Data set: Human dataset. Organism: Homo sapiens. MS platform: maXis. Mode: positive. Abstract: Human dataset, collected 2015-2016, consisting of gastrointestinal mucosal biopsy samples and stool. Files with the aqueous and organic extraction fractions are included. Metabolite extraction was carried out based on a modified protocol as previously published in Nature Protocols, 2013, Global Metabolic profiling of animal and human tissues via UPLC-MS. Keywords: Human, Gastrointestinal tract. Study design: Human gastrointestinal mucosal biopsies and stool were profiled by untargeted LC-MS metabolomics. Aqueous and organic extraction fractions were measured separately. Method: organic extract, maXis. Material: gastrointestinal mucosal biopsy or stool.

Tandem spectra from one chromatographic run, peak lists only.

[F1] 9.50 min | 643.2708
111.111 4
138.049 6
161.046 3
163.073 3
185.066 3
235.782 4
336.729 3
355.236 3
375.155 8
433.135 5
560.796 3
585.339 4
641.339 5
643.271 100

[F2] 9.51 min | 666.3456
433.139 8
565.227 12
566.237 4
621.291 100
622.009 45
622.294 46
623.014 10
623.297 9

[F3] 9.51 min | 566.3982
125.088 15
155.003 14
173.015 14
198.046 14
336.156 11
362.178 13
391.404 11
394.390 16
395.409 17
425.386 100
426.395 44
427.385 11
504.322 15
507.346 10

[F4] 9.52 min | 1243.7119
126.051 5
138.051 7
168.059 9
186.070 25
204.080 58
264.261 10
366.127 100
367.129 11
518.477 7
536.483 16
537.485 8
622.006 19
623.012 5
698.536 6

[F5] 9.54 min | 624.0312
477.988 4
540.005 11
558.015 4
622.029 100

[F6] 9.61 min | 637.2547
147.106 10
239.027 6
336.997 43
338.002 7
393.055 52
394.059 12
469.079 13
525.139 51
526.141 15
581.196 100
582.200 30
583.205 8
637.254 36

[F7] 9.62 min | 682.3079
336.994 33
393.053 37
470.076 10
525.139 22
525.225 9
526.138 17
581.197 100
582.199 56
583.208 31
584.203 11
637.252 75
638.256 39
639.263 19
682.310 20

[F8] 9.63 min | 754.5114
114.081 13
117.128 11
118.076 8
118.100 7
121.091 13
184.058 100
336.996 6
337.252 7
339.267 6
361.245 10
363.258 53
364.266 9
613.496 9
637.245 8

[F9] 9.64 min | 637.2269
147.098 8
239.017 6
336.982 42
337.986 5
393.037 43
394.040 6
469.059 8
525.115 36
526.118 9
581.171 100
582.173 28
583.177 5
637.226 28

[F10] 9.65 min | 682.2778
336.983 19
337.985 7
393.037 28
394.041 14
525.115 20
526.116 33
527.128 7
581.169 100
582.173 100
583.177 41
637.227 73
638.227 80
639.232 28
682.277 9

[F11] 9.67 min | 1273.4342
525.111 4
581.166 37
582.168 12
637.221 100
638.224 38
639.225 9

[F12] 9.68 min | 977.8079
581.166 8
637.219 19
638.222 10
659.200 100
660.204 42
661.203 10

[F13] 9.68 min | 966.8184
336.975 9
393.032 9
525.111 10
581.164 62
582.168 18
583.166 6
637.219 100
638.222 37
639.226 11
659.199 74
660.204 27
661.205 12

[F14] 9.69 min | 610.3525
98.975 12
104.096 9
154.995 24
173.004 24
184.058 37
264.249 11
425.360 100
425.436 9
426.364 26
427.363 14
438.356 14
439.351 11
505.320 8
608.410 11

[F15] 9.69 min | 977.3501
337.144 6
504.308 7
525.123 6
581.188 11
582.186 5
637.244 21
638.253 13
639.251 9
659.229 100
660.231 37
660.301 5
661.231 12

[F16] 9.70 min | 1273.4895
184.056 12
216.079 9
349.039 10
581.192 41
581.638 8
582.192 12
583.188 11
603.481 13
634.573 9
637.245 100
638.255 58
639.255 11
659.224 11
808.521 13

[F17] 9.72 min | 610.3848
98.979 15
104.104 23
106.046 7
123.114 8
155.004 19
173.015 23
184.066 47
185.065 13
264.259 8
425.382 100
426.384 27
427.388 20
438.375 20
608.445 22

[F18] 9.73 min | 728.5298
109.096 24
113.129 19
124.081 32
184.068 70
294.301 21
306.262 22
337.260 100
338.263 73
339.276 19
392.280 33
587.509 23
589.530 42
590.534 31
605.542 20

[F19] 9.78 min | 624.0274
477.985 5
540.000 12
558.010 4
622.024 100

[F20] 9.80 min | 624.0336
477.989 6
540.006 13
558.015 4
622.029 100

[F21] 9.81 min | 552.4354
149.085 39
188.011 37
238.066 44
316.114 36
319.197 37
372.740 39
374.338 42
378.409 100
379.411 62
396.421 53
504.345 45
506.357 43
550.425 39
550.451 89

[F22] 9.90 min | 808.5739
109.102 4
146.981 34
184.072 100
207.999 6
341.303 4
527.324 4
603.532 14
605.529 4
625.510 24
626.513 14
627.523 4
749.502 16
750.502 13
808.572 28

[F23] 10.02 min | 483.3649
107.089 7
112.998 8
133.062 8
169.019 8
177.082 8
179.111 8
185.014 7
234.887 9
281.135 8
337.155 9
339.187 8
362.817 9
381.867 8
483.362 100

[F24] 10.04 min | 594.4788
104.106 47
105.111 14
124.999 30
133.087 11
152.072 13
167.074 13
184.071 91
302.093 12
338.171 14
349.264 14
349.921 13
411.381 18
504.345 13
594.477 100

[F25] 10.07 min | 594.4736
104.104 100
124.998 23
151.074 29
166.068 11
184.068 78
206.771 11
210.971 11
240.093 28
265.263 11
349.172 11
479.313 11
542.259 11
592.465 16
594.475 76

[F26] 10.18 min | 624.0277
477.985 5
540.002 11
622.026 100

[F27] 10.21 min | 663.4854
115.954 11
127.991 16
170.000 12
180.060 15
182.023 12
184.018 18
184.072 20
188.013 13
198.035 12
268.108 12
338.187 22
339.196 19
357.209 14
622.027 100

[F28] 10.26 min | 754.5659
154.872 6
173.130 8
184.072 100
185.073 10
306.278 6
307.326 7
332.294 8
339.283 13
361.268 12
363.286 47
392.290 11
560.287 6
613.551 20
615.558 14

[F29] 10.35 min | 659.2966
121.030 4
133.083 3
198.023 3
204.120 3
210.110 4
217.152 3
284.286 3
299.867 3
385.268 3
386.135 4
529.168 3
639.334 3
640.326 3
659.299 100

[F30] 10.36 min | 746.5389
95.081 5
124.994 5
135.112 4
184.066 100
185.069 8
265.243 9
267.255 4
308.282 6
339.275 5
605.526 96
606.528 47
607.529 12
744.561 5

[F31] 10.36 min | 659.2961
217.154 3
230.098 3
264.252 3
334.150 3
354.175 3
372.265 3
376.735 3
390.321 2
473.411 3
517.793 2
527.207 2
560.872 3
593.713 3
659.296 100

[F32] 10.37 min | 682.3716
165.025 24
241.054 8
264.257 10
297.114 9
353.174 55
354.182 16
525.193 11
581.256 32
582.258 16
583.259 8
637.316 100
638.321 46
639.321 12
643.269 10

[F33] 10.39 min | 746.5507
184.069 100
185.070 8
265.246 7
267.262 6
308.286 7
339.278 4
341.296 4
605.534 81
606.537 37
607.539 12
744.563 5

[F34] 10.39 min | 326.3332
95.082 10
100.904 13
102.094 17
107.080 15
118.976 10
139.107 10
149.016 15
158.151 12
194.863 12
216.859 12
256.257 53
257.254 27
285.271 35
326.333 100

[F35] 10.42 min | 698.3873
158.966 5
184.073 7
186.079 6
249.089 6
255.075 8
339.289 9
362.092 6
367.201 8
431.220 7
526.219 6
597.268 7
653.330 100
654.332 59
655.336 12

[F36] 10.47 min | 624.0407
477.994 4
540.010 11
558.021 5
622.035 100

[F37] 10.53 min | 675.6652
97.099 5
111.114 7
121.100 5
135.114 7
149.129 13
153.124 6
212.197 6
268.259 5
303.300 15
304.305 8
321.310 26
322.312 11
338.337 100
339.340 25

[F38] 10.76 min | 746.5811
184.076 100
185.079 6
605.558 29
606.561 16
607.563 5

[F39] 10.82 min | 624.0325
393.969 4
477.988 6
540.004 15
558.016 5
622.029 100

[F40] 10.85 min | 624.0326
477.989 5
540.004 14
558.015 4
622.028 100

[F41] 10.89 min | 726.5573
146.982 58
148.944 14
184.075 27
251.172 14
264.266 16
337.271 65
361.697 14
542.487 100
543.494 58
544.501 25
666.479 74
667.489 47
668.476 24
726.552 37

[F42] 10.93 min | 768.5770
146.978 19
164.008 18
184.073 100
189.167 8
361.272 9
583.494 7
627.537 9
628.543 6
631.569 17
707.498 12
709.504 20
710.518 10
725.498 7
768.582 9

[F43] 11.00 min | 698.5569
116.002 10
124.078 9
184.074 100
223.032 9
248.236 8
252.269 10
264.269 9
282.281 13
506.505 9
507.593 8
518.258 8
518.486 11
622.033 25
623.049 9

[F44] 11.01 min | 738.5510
184.073 41
185.074 8
195.138 3
203.046 2
218.196 3
337.274 3
345.219 4
484.329 3
485.331 3
545.013 3
667.500 3
700.952 2
735.566 3
738.549 100

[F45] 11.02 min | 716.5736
184.076 14
252.271 20
264.272 100
265.275 22
272.260 5
282.282 12
506.498 8
518.499 24
519.501 10
520.511 6
536.509 14
537.511 7
698.560 5

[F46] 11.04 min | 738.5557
125.006 2
184.075 25
264.270 2
269.852 1
355.208 2
392.208 1
410.208 1
451.298 2
484.327 1
512.326 1
537.523 2
716.420 2
736.535 2
738.556 100

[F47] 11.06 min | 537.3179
105.113 3
161.956 3
163.983 3
168.944 3
228.146 3
250.260 3
264.275 4
282.281 3
282.959 3
321.217 3
371.274 3
372.283 3
381.280 3
537.316 100

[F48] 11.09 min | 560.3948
99.085 6
184.076 7
197.037 10
253.101 7
291.083 16
309.169 6
347.147 55
348.148 11
403.210 100
404.212 23
459.273 46
460.275 22
515.336 41
516.337 12

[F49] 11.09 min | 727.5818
146.984 52
184.076 79
185.079 13
338.280 13
339.293 13
522.525 12
522.599 12
542.495 26
544.514 83
545.515 25
666.487 27
668.506 100
669.507 39
727.582 35

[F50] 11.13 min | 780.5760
146.982 7
184.073 100
185.076 11
294.312 5
362.276 4
389.303 25
390.307 10
392.289 7
599.492 4

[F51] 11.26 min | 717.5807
184.072 100
185.074 8
252.266 5
264.266 22
265.270 7
518.487 7
519.492 4
536.499 5
538.514 15
539.519 6

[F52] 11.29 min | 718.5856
184.074 100
185.077 6
264.269 11
272.258 4
284.294 10
538.518 25
539.524 11
556.532 9

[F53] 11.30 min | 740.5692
139.106 5
144.075 5
163.150 6
184.073 100
252.267 5
264.274 5
544.518 6
556.502 6
601.435 5
680.500 5
682.502 5
683.489 6
738.550 13
740.563 98

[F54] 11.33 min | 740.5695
125.002 6
184.047 5
184.075 90
264.268 6
269.969 5
337.275 6
338.112 5
338.284 8
544.511 5
556.521 5
680.505 5
683.492 6
738.551 14
740.570 100

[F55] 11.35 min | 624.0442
477.996 6
540.015 15
558.026 4
622.040 100

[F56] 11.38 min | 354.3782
125.001 8
139.011 4
144.142 8
148.093 6
172.172 7
179.967 4
184.077 33
215.071 5
230.147 5
264.270 6
266.302 4
284.298 52
285.302 16
354.379 100

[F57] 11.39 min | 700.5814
184.077 38
252.272 15
253.275 5
256.268 5
264.272 100
265.276 21
266.282 6
282.283 22
502.503 8
520.516 18
521.521 5
682.569 4

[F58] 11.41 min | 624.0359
477.992 6
540.008 13
558.021 5
622.032 100

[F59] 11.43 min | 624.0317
477.989 5
540.005 13
558.015 5
622.029 100

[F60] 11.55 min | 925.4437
184.073 11
197.084 20
219.064 5
267.123 11
290.126 6
307.114 6
329.002 7
377.157 5
405.912 5
465.212 6
466.213 7
483.223 12
837.394 8
925.446 100

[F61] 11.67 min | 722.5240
117.074 5
121.105 5
131.088 5
147.119 7
159.117 6
184.077 100
185.079 13
266.289 5
280.276 6
328.269 4
359.265 41
360.266 14
364.268 10
583.513 5

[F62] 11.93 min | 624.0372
477.992 6
540.009 13
558.022 5
622.034 100

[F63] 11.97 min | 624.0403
477.995 6
540.012 15
558.022 5
622.037 100

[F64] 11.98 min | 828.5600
125.000 5
146.983 7
184.075 100
185.079 5
441.246 5
645.492 18
646.490 9
769.480 12
770.487 5
828.559 11

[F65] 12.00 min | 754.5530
146.984 47
164.012 8
184.076 100
337.279 8
339.295 20
549.498 9
550.509 12
570.531 9
571.480 23
572.483 11
695.475 14
709.523 11
752.564 7
754.545 20

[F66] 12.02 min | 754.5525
95.087 7
146.985 26
164.012 15
184.077 100
339.295 12
549.498 19
550.506 10
571.484 23
572.484 10
695.471 15
696.481 9
709.525 10
752.571 12
754.553 22

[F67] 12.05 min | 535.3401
102.130 11
123.118 13
151.149 10
165.034 14
167.122 12
191.146 11
205.123 12
227.130 10
264.276 51
272.144 10
320.242 10
320.986 10
323.277 10
535.339 100

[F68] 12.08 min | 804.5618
146.983 32
184.076 100
313.279 4
361.276 6
599.510 9
600.513 5
621.493 43
622.497 15
623.504 5
745.488 22
746.489 14
804.560 33

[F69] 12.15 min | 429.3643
149.094 10
163.109 19
165.088 100
166.091 10
175.108 8
177.088 27
191.102 24
201.122 7
205.118 15
219.131 11
233.148 7
247.166 9
303.223 6
429.364 9

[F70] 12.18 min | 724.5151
121.099 11
129.054 11
147.112 8
184.070 30
203.176 22
266.280 15
279.264 30
330.275 11
361.268 100
362.273 39
364.255 40
365.257 12
583.499 17
584.500 10

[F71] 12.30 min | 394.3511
134.098 19
135.101 2
282.222 1
322.258 1
323.262 4
394.351 100

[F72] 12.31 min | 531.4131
105.002 100
106.002 9
111.120 7
123.014 11
153.077 8
155.095 9
165.094 8
177.024 14
209.187 7
286.197 8
291.202 12
345.212 11
346.212 10
502.348 7

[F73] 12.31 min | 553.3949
263.201 13
282.282 6
300.294 5
313.185 100
314.188 22
553.394 50

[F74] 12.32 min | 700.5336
97.065 9
109.100 7
151.154 6
184.075 28
266.284 10
279.272 11
282.284 7
306.285 8
313.277 16
337.277 100
338.229 6
338.279 22
364.266 8
698.517 7

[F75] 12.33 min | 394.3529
126.973 1
133.089 1
134.099 16
135.104 1
149.029 1
174.991 1
184.081 1
251.069 1
313.205 1
322.259 4
323.263 3
324.265 2
394.352 100

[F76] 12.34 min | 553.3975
256.264 12
263.203 13
264.197 10
264.274 22
282.284 27
300.299 13
313.186 100
313.247 10
314.189 13
315.178 11
538.520 27
550.626 9
551.637 10
553.403 16

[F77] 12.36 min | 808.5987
146.985 27
184.077 100
185.080 8
601.527 5
623.511 9
624.516 5
627.543 5
747.506 10
748.508 4
751.536 4
806.579 12
808.594 8

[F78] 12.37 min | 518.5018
113.003 5
137.143 5
184.077 5
250.255 5
262.257 100
263.261 19
265.281 7
280.270 14
281.264 6

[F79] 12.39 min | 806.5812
146.984 53
184.077 100
185.079 7
601.529 12
623.512 35
624.515 13
625.523 5
627.544 5
747.506 23
748.510 10
751.538 4
806.581 30

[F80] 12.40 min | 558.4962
101.060 11
177.981 11
256.263 14
264.274 25
265.277 22
266.285 14
282.284 23
283.283 17
300.294 23
301.352 13
302.330 13
327.317 12
538.529 27
558.496 100

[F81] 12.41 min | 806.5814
146.984 65
184.077 100
185.079 6
465.243 4
601.529 19
602.531 7
623.512 38
624.514 22
625.514 4
627.542 6
747.507 35
748.511 16
751.542 4
806.581 41

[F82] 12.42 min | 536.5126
234.222 9
236.243 13
246.230 11
250.259 15
251.257 12
252.273 22
262.258 100
263.263 27
264.273 88
265.277 20
280.271 15
281.269 8
282.282 23
518.504 8

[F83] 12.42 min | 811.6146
146.984 31
184.077 100
185.080 7
605.561 6
624.515 4
627.539 10
628.544 6
749.508 5
751.533 14
752.537 8
807.583 7
808.597 9
809.594 6
811.610 9

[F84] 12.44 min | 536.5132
169.032 10
236.243 8
237.246 7
250.258 8
252.273 21
253.277 8
254.250 9
262.257 100
263.260 19
264.273 70
280.266 14
282.287 15
520.518 7
534.499 10

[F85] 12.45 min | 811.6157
146.985 28
184.077 100
185.079 11
504.354 6
605.559 6
627.544 15
628.547 7
629.549 5
751.535 11
752.544 6
807.587 6
808.594 7
809.602 8
811.611 9

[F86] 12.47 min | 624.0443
477.997 6
540.015 14
558.027 5
622.042 100

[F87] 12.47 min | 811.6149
146.983 34
184.077 100
185.080 6
605.559 8
606.566 6
624.517 5
627.545 13
628.554 10
749.513 7
751.538 12
752.541 6
807.588 6
808.591 11
811.618 14

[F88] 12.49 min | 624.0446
393.977 5
477.998 7
540.016 18
558.026 5
622.041 100

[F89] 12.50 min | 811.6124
125.002 7
146.984 37
184.076 100
185.082 9
504.349 8
505.354 6
605.557 8
627.543 12
628.548 6
748.502 5
751.536 11
753.531 5
808.594 8
811.616 8

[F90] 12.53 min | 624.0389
477.994 5
540.010 12
558.019 4
622.034 100

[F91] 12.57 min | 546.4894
97.106 11
137.100 24
143.005 13
156.114 12
195.050 13
221.143 10
243.170 12
252.076 10
253.122 11
269.257 11
477.833 11
501.145 15
502.441 11
546.490 100
